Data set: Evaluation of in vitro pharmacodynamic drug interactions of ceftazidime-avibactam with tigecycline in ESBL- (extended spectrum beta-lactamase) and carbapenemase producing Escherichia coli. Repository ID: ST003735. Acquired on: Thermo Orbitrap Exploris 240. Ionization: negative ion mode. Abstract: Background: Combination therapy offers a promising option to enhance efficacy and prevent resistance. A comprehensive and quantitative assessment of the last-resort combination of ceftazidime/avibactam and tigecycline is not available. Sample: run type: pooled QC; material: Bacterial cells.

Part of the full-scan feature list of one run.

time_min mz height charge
0.19 136.0518 1.5e5 -
0.19 173.0835 1.4e5 -
0.19 213.0896 1.4e5 -
0.19 144.0569 1.3e5 -
0.19 138.0674 1.3e5 -
0.19 108.0204 1.3e5 -
0.19 175.0627 1.3e5 -
0.19 225.0896 1.2e5 -
0.19 116.0256 1.2e5 -
0.19 107.0252 1.1e5 -
0.19 161.0835 1.1e5 -
0.19 96.0568 1.1e5 -
0.19 212.0944 9.9e4 -
0.19 200.0944 9.9e4 -
0.19 210.0787 9.4e4 -
0.19 146.0725 9.3e4 -
0.19 183.0678 9.0e4 -
0.19 184.0631 8.9e4 -
0.19 104.0256 8.3e4 -
0.19 190.0737 8.2e4 -
0.19 149.0471 8.1e4 -
0.19 185.0836 7.9e4 -
0.19 69.0095 7.3e4 -
0.22 169.8338 4.2e5 -
0.22 85.0296 2.5e5 -
0.23 61.0182 2.0e6 -
0.23 90.0098 1.5e5 -
0.26 61.0181 2.0e6 -
0.28 169.8338 4.2e5 -
0.30 61.0181 2.0e6 -
0.30 145.0522 3.4e5 -
0.30 131.0365 1.3e5 -
0.30 213.0896 1.1e5 -
0.30 189.0784 8.7e4 -
0.33 61.0183 2.0e6 -
0.33 155.0019 8.0e5 -
0.34 101.0609 7.3e5 -
0.34 141.0171 7.2e5 -
0.37 83.0251 9.4e5 -
0.37 109.0408 5.6e5 -
0.37 107.0364 4.5e5 -
0.37 145.0522 3.4e5 1
0.37 120.0568 2.1e5 -
0.37 130.0412 2.1e5 -
0.37 133.0521 1.8e5 -
0.37 118.0412 1.8e5 -
0.37 121.0521 1.4e5 -
0.37 105.0459 1.4e5 -
0.37 148.0518 1.2e5 -
0.37 136.0518 1.1e5 -
0.37 200.0943 1.0e5 -
0.37 134.0725 9.9e4 -
0.37 144.0569 9.7e4 -
0.37 122.0361 9.6e4 -
0.37 162.0675 8.6e4 -
0.37 177.0784 8.2e4 -
0.37 138.0674 7.7e4 -
0.37 96.0568 7.5e4 -
0.37 202.0736 7.0e4 -
0.38 132.0569 2.8e5 -
0.38 131.0365 1.6e5 -
0.38 123.0565 1.3e5 -
0.38 147.0678 1.2e5 -
0.38 150.0675 1.0e5 -
0.38 66.0098 9.9e4 -
0.38 116.0256 7.8e4 -
0.39 61.0181 2.0e6 -
0.40 65.0146 1.4e6 -
0.41 61.0181 2.0e6 -
0.41 141.0171 7.1e5 -
0.42 167.8369 5.0e5 -
0.44 83.0252 7.2e5 -
0.44 107.0364 3.2e5 -
0.44 145.0522 2.1e5 -
0.44 107.0445 1.5e5 -
0.44 133.0521 1.4e5 -
0.44 118.0412 1.3e5 -
0.44 138.0675 7.0e4 -
0.45 61.0181 2.1e6 -
0.46 155.0019 8.5e5 -
0.46 167.8369 4.7e5 -
0.46 169.8338 4.4e5 -
0.46 116.9287 4.0e5 -
0.46 171.8319 1.7e5 -
0.49 90.0098 1.8e5 -
0.50 171.0679 3.1e5 -
0.50 159.0679 1.7e5 -
0.50 213.0896 1.4e5 -
0.50 198.0787 1.4e5 -
0.50 225.0896 1.2e5 -
0.50 66.0098 1.2e5 -
0.50 175.0627 1.1e5 -
0.50 212.0944 7.4e4 -
0.50 177.0784 7.3e4 -
0.50 131.0365 7.2e4 -
0.51 61.0181 2.1e6 -
0.53 61.0182 2.0e6 -
0.54 155.0019 8.2e5 -
0.55 83.0251 1.2e6 1
0.55 109.0408 7.2e5 1
0.55 91.0302 6.5e5 -
0.55 107.0364 6.3e5 -
0.55 145.0521 5.0e5 -
0.55 132.0569 4.4e5 -
0.55 124.0518 3.5e5 -
0.55 120.0568 3.5e5 -
0.55 130.0412 3.1e5 -
0.55 68.0143 3.0e5 -
0.55 171.0679 2.7e5 -
0.55 157.0522 2.6e5 -
0.55 159.0678 2.6e5 -
0.55 92.0255 2.5e5 -
0.55 186.0787 2.5e5 -
0.55 133.0521 2.4e5 -
0.55 118.0412 2.1e5 -
0.55 82.0299 2.1e5 -
0.55 147.0678 2.0e5 -
0.55 131.0365 1.9e5 -
0.55 121.0521 1.9e5 -
0.55 148.0518 1.8e5 -
0.55 105.0459 1.7e5 -
0.55 123.0565 1.6e5 -
0.55 65.9986 1.5e5 -
0.55 122.0361 1.4e5 -
0.55 138.0674 1.4e5 -
0.55 67.0302 1.3e5 -
0.55 97.0408 1.3e5 -
0.55 136.0518 1.3e5 -
0.55 110.0361 1.3e5 -
0.55 198.0787 1.2e5 -
0.55 134.0361 1.2e5 -
0.55 144.0569 1.2e5 -
0.55 66.0098 1.2e5 -
0.55 134.0725 1.2e5 -
0.55 150.0674 1.2e5 -
0.55 173.0835 1.1e5 -
0.55 116.0255 1.1e5 -
0.55 95.0252 1.1e5 -
0.55 96.0568 1.1e5 -
0.55 177.0784 1.1e5 -
0.55 175.0627 1.1e5 -
0.55 161.0834 9.8e4 -
0.55 104.0255 9.5e4 -
0.55 184.0630 9.1e4 -
0.55 107.0252 8.9e4 -
0.55 200.0943 8.7e4 -
0.55 146.0725 8.7e4 -
0.55 81.0459 8.6e4 -
0.55 162.0675 7.8e4 -
0.55 149.0471 7.2e4 -
0.56 90.0098 1.4e5 -
0.60 61.0181 2.1e6 -
0.60 141.0171 7.4e5 -
0.61 155.0019 8.4e5 -
0.64 123.0565 8.9e4 -
0.65 141.0171 7.0e5 -
0.65 131.0365 1.9e5 -
0.65 105.0459 1.1e5 -
0.65 110.0361 9.6e4 -
0.66 167.8369 5.6e5 -
0.66 169.8338 5.4e5 -
0.66 60.0181 1.0e5 -
0.66 136.8634 7.2e4 -
0.67 683.5410 1.4e5 -
0.67 160.9357 1.2e5 -
0.68 171.0678 6.7e5 -
0.68 186.0787 4.8e5 -
0.68 157.0521 3.9e5 -
0.68 159.0678 3.8e5 -
0.68 198.0787 3.7e5 -
0.68 213.0896 3.7e5 -
0.68 163.0627 3.0e5 -
0.68 185.0835 2.2e5 -
0.68 175.0627 1.8e5 -
0.68 184.0631 1.8e5 -
0.68 136.8919 8.2e4 -
0.69 595.5420 1.6e6 1
0.69 489.2779 1.1e6 1
0.69 567.5108 8.1e5 1
0.69 697.5560 6.6e5 1
0.69 539.4795 4.1e5 -
0.69 511.4481 2.6e5 -
0.69 625.5045 2.3e5 -
0.69 555.5360 2.0e5 -
0.69 569.4725 1.9e5 -
0.69 477.4680 1.9e5 -
0.69 726.5585 1.7e5 -
0.69 581.5267 1.7e5 -
0.69 727.5651 1.7e5 -
0.70 451.4523 2.0e6 1
0.70 423.4213 1.4e6 1
0.70 493.4993 1.4e6 1
0.70 449.4367 1.3e6 1
0.70 491.4836 9.5e5 1
0.70 535.5461 8.8e5 1
0.70 396.2186 8.6e5 -
0.70 310.2754 7.6e5 1
0.70 366.3383 6.2e5 1
0.70 507.5147 5.8e5 1
0.70 315.0756 5.5e5 -
0.70 443.2478 5.1e5 -
0.70 428.3750 5.1e5 1
0.70 577.5927 5.0e5 1
0.70 533.5302 4.7e5 -
0.70 379.3588 4.4e5 -
0.70 549.5616 4.2e5 -
0.70 435.4212 3.7e5 1
0.70 575.5772 3.1e5 1
0.70 701.5297 3.0e5 -
0.70 421.4055 3.0e5 -
0.70 471.4421 2.9e5 -
0.70 527.4682 2.5e5 -
0.70 513.4890 2.4e5 -
0.70 591.6088 2.3e5 -
0.70 463.4523 2.3e5 -
0.70 609.5216 2.3e5 -
0.70 442.3904 2.2e5 -
0.70 343.3223 2.2e5 -
0.70 479.4839 2.2e5 -
0.70 399.3484 2.2e5 -
0.70 623.5734 2.1e5 -
0.70 328.2860 1.9e5 -
0.70 426.3595 1.8e5 -
0.70 338.3069 1.7e5 -
0.70 384.3489 1.7e5 -
0.70 397.2391 1.7e5 -
0.70 445.3541 1.6e5 -
0.70 549.5255 1.6e5 -
0.70 499.4005 1.3e5 -
0.70 452.3751 1.3e5 -
0.70 583.4950 1.1e5 -
0.70 521.5306 1.1e5 -
0.71 157.1236 1.6e6 1
0.71 455.3171 1.2e6 1
0.71 465.4679 1.1e6 1
0.71 417.3228 8.4e5 1
0.71 351.3273 8.1e5 1
0.71 481.3326 6.9e5 -
0.71 317.1397 5.5e5 -
0.71 406.2354 5.3e5 -
0.71 393.3746 5.2e5 -
0.71 381.2474 5.0e5 -
0.71 412.3440 4.7e5 -
0.71 166.0405 4.7e5 -
0.71 443.3747 3.8e5 -
0.71 320.1619 3.4e5 -
0.71 386.3283 3.3e5 -
0.71 396.3488 3.2e5 -
0.71 401.3639 3.1e5 -
0.71 428.3384 3.1e5 -
0.71 471.3118 3.0e5 -
0.71 507.4784 3.0e5 -
0.71 387.3123 2.9e5 -
0.71 351.2334 2.8e5 -
0.71 534.5338 2.7e5 -
0.71 447.0640 2.7e5 -
0.71 347.2268 2.7e5 -
0.71 66.0098 2.5e5 -
0.71 296.2596 2.5e5 -
0.71 410.3281 2.2e5 -
0.71 389.2739 2.2e5 -
0.71 429.3590 2.0e5 -
0.71 457.3538 1.8e5 -
0.71 352.3230 1.7e5 -
0.71 413.3274 1.6e5 -
0.71 501.4166 1.6e5 -
0.71 417.3591 1.5e5 -
0.71 415.3433 1.4e5 -
0.71 196.0630 1.3e5 -
0.71 513.4529 1.2e5 -
0.71 324.2913 1.1e5 -
0.72 381.3745 2.2e6 1
0.72 250.1450 2.0e6 1
0.72 420.2509 1.7e6 1
0.72 321.2107 1.3e6 1
0.72 419.2305 1.1e6 1
0.72 353.3429 9.2e5 -
0.72 91.0221 6.7e5 -
0.72 367.2320 6.4e5 -
0.72 453.3954 5.8e5 -
0.72 423.3851 5.4e5 -
0.72 372.3126 5.0e5 -
0.72 415.3072 4.0e5 -
0.72 430.2637 4.0e5 -
0.72 408.2064 3.8e5 -
0.72 714.5786 3.3e5 -
0.72 172.0630 3.3e5 -
0.72 761.4972 3.1e5 -
0.72 359.3170 2.8e5 -
0.72 441.3954 2.2e5 -
0.72 429.3954 1.9e5 -
0.72 617.6237 1.5e5 -
0.73 221.1548 2.0e6 -
0.73 353.2159 1.6e6 1
0.73 283.2558 1.6e6 -
0.73 714.4516 1.2e6 1
0.73 297.0472 8.3e5 -
0.73 91.0302 7.2e5 -
0.73 389.2915 6.8e5 1
0.73 298.1660 5.1e5 -
0.73 361.1876 4.9e5 -
0.73 395.3899 4.7e5 -
0.73 421.2993 4.6e5 -
0.73 401.3280 4.5e5 -
0.73 668.4308 3.8e5 -
0.73 299.0264 3.7e5 -
0.73 387.2759 3.7e5 -
0.73 435.3154 3.3e5 -
0.73 92.0256 3.3e5 -
0.73 357.3015 3.2e5 -
0.73 465.4318 3.1e5 -
0.73 375.3121 2.9e5 -
0.73 730.4456 2.9e5 -
0.73 361.2964 1.9e5 -
0.73 383.3536 1.8e5 -
0.73 371.2811 1.8e5 -
0.74 700.4359 1.7e6 1
0.74 337.3114 1.5e6 1
0.74 379.2528 1.4e6 1
0.74 381.2324 1.3e6 1
0.74 658.5163 1.3e6 1
0.74 309.2800 1.1e6 1
0.74 233.1912 9.3e5 1
0.74 224.0281 9.2e5 -
0.74 425.2583 8.3e5 -
0.74 402.2324 7.4e5 -
0.74 377.2371 6.7e5 -
0.74 322.1661 6.5e5 -
0.74 349.2422 6.5e5 -
0.74 656.5005 5.3e5 -
0.74 489.3241 5.0e5 -
0.74 469.2844 4.0e5 -
0.74 365.2372 3.7e5 -
0.74 262.1814 3.7e5 -
0.74 219.1756 3.2e5 -
0.74 623.5979 2.7e5 -
0.74 370.2968 2.7e5 -
0.74 395.3537 2.6e5 -
0.74 183.0105 2.2e5 -
0.75 240.0594 2.0e6 -
0.75 410.2223 1.5e6 1
0.75 249.1498 1.4e6 -
0.75 301.2174 1.1e6 -
0.75 314.0778 8.8e5 -
0.75 567.5358 8.5e5 1
0.75 686.4202 7.9e5 1
0.75 640.4000 7.7e5 1
0.75 167.1442 7.6e5 -
0.75 254.1400 6.4e5 -
0.75 417.2117 5.3e5 -
0.75 70.8166 4.4e5 -
0.75 437.2407 4.3e5 -
0.75 403.2706 3.7e5 -
0.75 408.2146 3.5e5 -
0.75 259.2279 3.4e5 -
0.75 373.2601 3.0e5 -
0.75 359.2808 2.6e5 -
0.75 299.0809 2.1e5 -
0.76 353.2010 2.1e6 1
0.76 539.5045 1.7e6 1
0.76 351.2213 1.6e6 1
0.76 353.3064 1.2e6 -
0.76 397.2273 9.6e5 -
0.76 381.3381 7.8e5 -
0.76 191.1079 6.2e5 -
0.76 628.4690 5.8e5 -
0.76 461.2942 4.9e5 -
0.76 303.2332 4.4e5 -
0.76 666.4516 3.7e5 -
0.76 337.2748 3.2e5 -
0.76 680.4675 3.1e5 -
0.76 235.1342 2.4e5 -
0.76 81.2968 1.9e5 -
0.76 237.1497 1.6e5 -
0.77 630.4849 1.5e6 1
0.77 339.2907 1.1e6 -
0.77 537.4889 9.4e5 1
0.77 134.8948 8.6e5 -
0.77 349.2057 5.2e5 -
0.77 403.2352 5.1e5 -
0.77 317.2699 4.4e5 -
0.77 441.2529 4.4e5 -
0.77 417.2508 3.6e5 -
0.77 341.3065 3.2e5 -
0.77 313.2751 3.1e5 -
0.77 79.9560 3.0e5 -
0.77 369.3015 2.6e5 -
0.77 123.9022 2.4e5 -
0.77 365.2682 2.4e5 -
0.77 212.1738 2.4e5 -
0.77 393.2686 2.2e5 -
0.77 314.1611 2.2e5 -
0.78 63.8088 6.9e5 -
0.78 403.2495 5.9e5 -
0.78 301.1659 5.9e5 -
0.78 195.0777 5.8e5 -
0.78 565.5202 5.2e5 -
0.78 315.2543 4.0e5 -
0.78 179.1079 3.8e5 -
0.78 63.8084 3.2e5 -
